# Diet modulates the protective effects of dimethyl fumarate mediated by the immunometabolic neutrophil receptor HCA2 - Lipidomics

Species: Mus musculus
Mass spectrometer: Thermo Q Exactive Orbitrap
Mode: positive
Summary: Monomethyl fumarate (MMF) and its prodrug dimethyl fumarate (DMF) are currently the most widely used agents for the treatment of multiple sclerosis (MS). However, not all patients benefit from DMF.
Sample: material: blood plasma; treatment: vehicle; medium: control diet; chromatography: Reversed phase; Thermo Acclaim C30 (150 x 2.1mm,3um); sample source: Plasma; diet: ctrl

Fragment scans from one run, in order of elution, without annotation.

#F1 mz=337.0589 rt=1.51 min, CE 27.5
strong (>30%): 337.0627
medium (5-30%): 138.0529 203.0774 204.0249 247.0679 279.0572
weak (<5%): 91.9490 132.0036 146.0193 160.0351 164.0299 175.0461 178.0097 217.0570 221.0888 233.0517 265.0660 293.0729

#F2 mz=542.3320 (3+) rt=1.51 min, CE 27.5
strong (>30%): 119.7662 131.5598 136.1011 137.8390 154.1379 154.4707 156.0466 193.5348 216.4931 655.8878 1176.1461 1362.5159

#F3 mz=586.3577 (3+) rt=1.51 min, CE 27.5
strong (>30%): 133.0859 167.0264 203.2932 212.9972 238.6598 244.0979 285.1256 300.1443 339.2789 490.8858 569.2510 1609.6394
medium (5-30%): 121.9005

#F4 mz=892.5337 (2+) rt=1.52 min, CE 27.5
strong (>30%): 133.0860
medium (5-30%): 147.8033 149.0932 163.9464 177.1125 221.1131 355.7302 1081.7753

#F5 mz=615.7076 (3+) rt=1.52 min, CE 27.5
strong (>30%): 133.0863 134.8826 142.8056 150.3426 151.3409 182.0463 227.7462 260.1189 511.9518 1732.2562

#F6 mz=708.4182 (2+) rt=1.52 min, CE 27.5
strong (>30%): 133.0863
medium (5-30%): 111.0445 113.0600 131.0709 134.0897 137.0600 155.0709 177.1126 239.1495
weak (<5%): 99.0443 175.0964 199.0963 243.1235 283.1758 375.2028 662.6526 767.5415 1068.2615

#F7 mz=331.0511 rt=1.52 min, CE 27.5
strong (>30%): 225.0548 243.0660 269.0454 287.0559 305.0661 331.0493
medium (5-30%): 56.9653 125.1077 199.0761 201.0546 217.0868 231.0666 245.0460 261.0771 266.0829 292.0608 310.0696 328.0826

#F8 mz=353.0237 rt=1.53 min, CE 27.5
strong (>30%): 91.9524 265.0484 309.0386
medium (5-30%): 165.9799 183.9896 186.0056 219.0506 219.9992 239.0694 263.0386 269.0441 295.0314 301.2841 327.0466

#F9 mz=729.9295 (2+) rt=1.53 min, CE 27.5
strong (>30%): 133.0863
medium (5-30%): 111.0446 113.0603 131.0708 137.0598 155.0708 175.0971 177.1126 179.7330 195.1221 283.1760 327.2043 1419.7770 1420.7662
weak (<5%): 114.8842 168.0521 1033.0372 1173.4022

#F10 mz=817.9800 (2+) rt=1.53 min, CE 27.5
strong (>30%): 133.0861 1596.9303
medium (5-30%): 125.6101 177.1119 222.8804 280.5231 287.2235 483.1192 1595.9203

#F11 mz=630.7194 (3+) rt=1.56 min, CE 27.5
strong (>30%): 133.0863 138.8009 167.8900 252.7544 342.4356 358.7064 611.8010 1313.4451 1390.6249

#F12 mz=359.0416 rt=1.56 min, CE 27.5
strong (>30%): 269.0485 359.0449
medium (5-30%): 91.9524 134.0191 199.9913 204.0250 255.0318 257.0476 287.0597 301.0395 315.0537
weak (<5%): 63.0921 170.0582 172.9654 306.6796 318.0586

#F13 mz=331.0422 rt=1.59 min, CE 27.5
strong (>30%): 225.0551 243.0660 269.0449 287.0562 305.0674
medium (5-30%): 56.9653 91.9486 172.0293 178.9150 199.0757 199.1824 200.0245 248.0685 261.0765 266.0815 310.0721 328.0823
weak (<5%): 54.9314

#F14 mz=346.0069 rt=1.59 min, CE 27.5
strong (>30%): 91.9534 179.1436
medium (5-30%): 54.0022 59.8940 91.9480 105.0152 124.8511 170.9289 233.0445 302.0311

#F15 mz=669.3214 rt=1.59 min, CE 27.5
strong (>30%): 669.3263
medium (5-30%): 79.8975 87.0439 89.0601 91.9488 91.9541 133.0865 170.9293 255.7278 378.6754 420.8457 609.8224

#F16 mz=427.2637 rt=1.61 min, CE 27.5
strong (>30%): 427.2681
weak (<5%): 427.1470

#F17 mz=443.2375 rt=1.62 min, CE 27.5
strong (>30%): 443.2408
medium (5-30%): 54.9848 85.0285 91.9500 97.9604 156.1199 173.0814 187.8290 228.7994

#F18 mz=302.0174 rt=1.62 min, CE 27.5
strong (>30%): 227.1185 270.1244
medium (5-30%): 112.0998 158.0604

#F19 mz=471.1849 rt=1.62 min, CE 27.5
strong (>30%): 219.1749 235.0904
medium (5-30%): 91.9511 120.0808 146.0601 237.1080 253.1015
weak (<5%): 60.9433 63.9669 88.9789 108.0130 111.8682 161.1753 236.0001

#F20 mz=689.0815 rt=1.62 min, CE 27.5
strong (>30%): 89.0599 91.9496 315.0810 353.0363 396.9983
medium (5-30%): 70.0616 133.0860 165.1249 293.7895 394.9595 409.7307 421.0080 425.2726 445.6697

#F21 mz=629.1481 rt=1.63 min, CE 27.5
strong (>30%): 87.0444 89.0601 91.9513 144.9031 337.0611 474.6859
medium (5-30%): 56.9931

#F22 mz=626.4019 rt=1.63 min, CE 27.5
strong (>30%): 89.0597 91.9527 181.8061
medium (5-30%): 61.9750 71.9292 355.0493 505.9251

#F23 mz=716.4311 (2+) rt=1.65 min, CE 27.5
strong (>30%): 133.0864 177.1129
medium (5-30%): 108.2584 113.0605 114.9820 155.0712 199.0963 323.0880 340.1037 365.4241 379.8807 547.7015 682.7973

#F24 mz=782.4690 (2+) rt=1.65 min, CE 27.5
strong (>30%): 133.0863
medium (5-30%): 137.0600 167.0622 177.1126 181.5675 195.1230 237.5555 248.0831 269.1373 278.8211 283.1762 327.2018 344.3190 397.9095 436.1588 724.4429

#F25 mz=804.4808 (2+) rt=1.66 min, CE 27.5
strong (>30%): 133.0863 177.1125
medium (5-30%): 179.2807 387.8393 605.2252 1142.4484

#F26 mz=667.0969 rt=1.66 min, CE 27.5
strong (>30%): 315.0820 375.0111
medium (5-30%): 61.0568 89.0598 91.9527 133.0862 243.8209 282.2434 454.8894

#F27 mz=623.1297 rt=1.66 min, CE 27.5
strong (>30%): 331.0461 623.1304
medium (5-30%): 71.0827 89.0601 91.9535 124.0976 133.0864 287.0545 305.0671 351.0419 405.8943 447.0730

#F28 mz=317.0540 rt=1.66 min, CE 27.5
strong (>30%): 242.1372 285.1434 289.0621 317.0562
medium (5-30%): 231.0560 241.1345
weak (<5%): 60.0301 62.0320 91.9494 179.1653 182.0428 184.0472 202.0694 229.0858 259.0801 275.0917

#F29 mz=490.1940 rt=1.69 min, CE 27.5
strong (>30%): 53.9789 89.9646 91.9531 142.9686 256.0351

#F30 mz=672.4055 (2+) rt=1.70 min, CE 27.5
strong (>30%): 133.0865
medium (5-30%): 111.6035 148.3001 177.1134 194.9888 200.1031 223.9023 304.9760 306.7532 454.4631 562.2336 815.0611

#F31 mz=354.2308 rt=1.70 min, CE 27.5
strong (>30%): 354.2340
medium (5-30%): 91.9523
weak (<5%): 77.0994 114.1517 163.8777 175.7949 200.0877

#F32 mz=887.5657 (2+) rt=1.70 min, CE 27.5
strong (>30%): 133.0860 284.2317 297.0982 320.2434 325.2740 333.9827 398.4135 409.8737 444.7528 490.0270 677.9912 760.0257 777.6190 784.8354 1077.9202 1204.4559
medium (5-30%): 172.8414

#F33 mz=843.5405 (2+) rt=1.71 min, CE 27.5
strong (>30%): 133.0862 177.1112 214.7292 325.2774 404.5692 438.2979 564.1611 658.3466 726.2967 900.1951
medium (5-30%): 251.0183

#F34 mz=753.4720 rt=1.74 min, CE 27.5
strong (>30%): 753.4804
medium (5-30%): 87.0443 89.0601 91.9492 91.9551 133.0865 151.0875 179.9116 199.9475 209.9140

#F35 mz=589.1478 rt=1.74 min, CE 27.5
strong (>30%): 589.1549
medium (5-30%): 58.0890 79.9835 89.0602 91.9486 91.9544 97.0384 133.0869 162.9978 184.0749 430.9918 465.8540

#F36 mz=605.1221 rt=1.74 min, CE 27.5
strong (>30%): 89.0606 91.9533 122.1249 450.0904 469.7911 513.3996 583.8933 605.1296

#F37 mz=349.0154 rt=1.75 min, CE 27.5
strong (>30%): 233.0442 261.0384 305.0292 349.0188
medium (5-30%): 59.9525 88.9998 91.9491 113.0607 159.0074 187.0024 199.0500 256.0606 259.0247 291.1248 317.1399 343.9688

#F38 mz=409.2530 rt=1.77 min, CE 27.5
strong (>30%): 409.2573
weak (<5%): 91.9495 148.0999 234.9612

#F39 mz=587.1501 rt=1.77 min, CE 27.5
strong (>30%): 91.9488 91.9550 236.1581 388.3425

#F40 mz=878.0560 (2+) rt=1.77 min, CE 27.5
strong (>30%): 133.0858 175.3038 207.4612 216.9464 387.2283 396.7741 446.5912 1331.8784
medium (5-30%): 168.3513 197.6344 230.3569

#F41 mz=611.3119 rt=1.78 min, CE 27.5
strong (>30%): 611.3177
medium (5-30%): 89.0600 91.9491 205.1790 207.1557 218.9950 273.7892 298.8403 566.9902

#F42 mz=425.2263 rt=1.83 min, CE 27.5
strong (>30%): 91.9509
medium (5-30%): 80.8874 180.9149 210.1868 215.0056

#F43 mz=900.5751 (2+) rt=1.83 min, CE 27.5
strong (>30%): 133.0857 177.1122 279.4723 284.8172 307.2659 325.5382 442.7265 547.0200 555.3810 801.6102 937.3024 1144.7385
medium (5-30%): 139.0457 164.0481 165.1122 286.0867

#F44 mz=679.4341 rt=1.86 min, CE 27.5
strong (>30%): 679.4406
medium (5-30%): 57.0340 89.0602 91.9486 91.9544 133.0869 313.3638 354.7921 381.7473 389.0559 542.3676
weak (<5%): 513.0132

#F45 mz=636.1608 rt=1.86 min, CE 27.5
strong (>30%): 636.1658
medium (5-30%): 91.9489 91.9537 93.0472 130.8854 229.1042 297.2927 352.8237 360.2451 501.1438

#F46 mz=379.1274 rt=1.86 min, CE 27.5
strong (>30%): 91.9496 160.0762 309.1680 338.0641 372.4022
medium (5-30%): 50.0103 69.0320 73.9295

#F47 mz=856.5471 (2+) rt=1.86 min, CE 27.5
strong (>30%): 133.0863 177.1127 307.2662 546.1763
medium (5-30%): 132.8846 193.0717 202.2131

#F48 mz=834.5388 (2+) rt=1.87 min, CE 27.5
strong (>30%): 133.0866 307.2661
medium (5-30%): 131.0704 142.2121 151.5187 155.0701 177.1143 197.4288 239.1991 244.2201 251.3577 309.2789 340.0439 420.2263 491.5959 610.8068 664.0762 1144.2863

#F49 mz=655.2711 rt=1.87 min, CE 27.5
strong (>30%): 89.0599 91.9521 277.0990 295.1074 309.1236 355.1273 623.2514
medium (5-30%): 61.9419 164.2029 181.0209 183.2191 313.1171 484.5007

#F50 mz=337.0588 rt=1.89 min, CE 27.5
strong (>30%): 337.0626
medium (5-30%): 91.9517 203.0774 204.0251 233.0522 247.0680 279.0587
weak (<5%): 56.9498 132.0038 138.0529 178.0093 196.0780 217.0564 221.0884

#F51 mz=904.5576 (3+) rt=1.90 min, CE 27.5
strong (>30%): 212.5739 219.8431 260.4779 305.2605 328.5495 451.9215 1026.5563

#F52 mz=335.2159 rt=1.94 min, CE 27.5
strong (>30%): 335.2202

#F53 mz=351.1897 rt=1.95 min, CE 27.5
strong (>30%): 56.9606 78.9620 91.9499 105.8577 108.9089 221.9505 225.0891 235.0394 307.0248

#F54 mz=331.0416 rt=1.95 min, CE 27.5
strong (>30%): 91.9503 225.0559 243.0664 287.0555 301.1185 305.0652
medium (5-30%): 198.2504 215.1541

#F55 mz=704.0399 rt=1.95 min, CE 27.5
strong (>30%): 91.9538 337.0625 412.9648
medium (5-30%): 89.0598 133.0869 211.1530 378.1579 384.1612

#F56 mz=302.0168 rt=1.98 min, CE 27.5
strong (>30%): 112.0999
medium (5-30%): 70.0655 91.9528 149.9837 212.0248 217.0280 249.7932

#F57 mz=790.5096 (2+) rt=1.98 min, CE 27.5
strong (>30%): 133.0861 177.1127 754.4843
medium (5-30%): 111.0442 114.6715 125.8642 172.9652 307.2650 319.2227 496.9453 658.5779

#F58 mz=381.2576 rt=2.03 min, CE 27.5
strong (>30%): 381.2627
medium (5-30%): 91.9514 199.9918
weak (<5%): 88.0312 148.1204 277.2887

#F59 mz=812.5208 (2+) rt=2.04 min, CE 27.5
strong (>30%): 133.0858 307.2640 564.7559 889.2392
medium (5-30%): 113.7227 125.7852 156.3553 177.1128 187.4999 292.4677 309.2834 331.2864 377.1701 401.8015 509.0117 552.8730

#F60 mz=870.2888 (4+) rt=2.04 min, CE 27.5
strong (>30%): 241.6654 288.7923 294.5520 309.2796 375.9716 644.8227 1203.4655 1511.4956 3172.5818
